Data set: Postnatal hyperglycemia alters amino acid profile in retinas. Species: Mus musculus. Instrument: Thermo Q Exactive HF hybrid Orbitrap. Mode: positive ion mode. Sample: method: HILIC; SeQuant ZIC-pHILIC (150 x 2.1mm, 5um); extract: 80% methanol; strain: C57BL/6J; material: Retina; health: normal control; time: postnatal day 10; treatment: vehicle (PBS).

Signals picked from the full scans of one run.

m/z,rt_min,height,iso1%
151.0963,0.17,1.2e5,-
74.1083,0.17,4.1e4,-
193.1433,0.17,3.5e4,-
123.0555,0.19,5.2e4,-
83.0744,0.19,4.5e4,-
238.1645,0.19,3.8e4,-
97.0402,0.19,3.3e4,-
233.9146,0.23,1.0e5,-
127.0728,0.25,1.5e5,-
202.1435,0.25,1.3e5,9
167.1066,0.25,7.1e4,-
228.2321,0.25,7.0e4,-
235.9127,0.25,7.0e4,-
185.1171,0.25,4.3e4,-
170.0964,0.25,3.4e4,-
188.1278,0.25,3.2e4,-
102.0918,0.32,8.3e4,-
536.1657,0.32,6.7e4,-
320.2429,0.39,6.9e4,-
303.2163,0.43,4.7e4,-
140.0818,0.82,7.3e4,-
137.0822,0.82,4.1e4,-
274.9100,1.24,3.5e4,-
234.9176,1.26,9.9e4,-
215.0765,1.33,3.1e4,-
168.9460,1.35,1.9e5,-
130.9666,1.49,4.4e4,-
106.9720,1.56,4.8e4,-
256.0587,1.61,7.9e4,9
101.0715,1.68,5.5e4,-
84.0563,1.68,5.4e4,-
296.9180,1.68,4.0e4,-
322.9098,1.70,3.1e4,-
147.9836,1.70,3.0e4,-
261.1207,1.79,5.4e4,-
400.8873,1.81,3.3e4,-
98.0718,1.85,2.3e5,-
112.0873,1.85,1.3e5,-
140.0819,1.85,8.4e4,-
122.0715,1.85,7.6e4,-
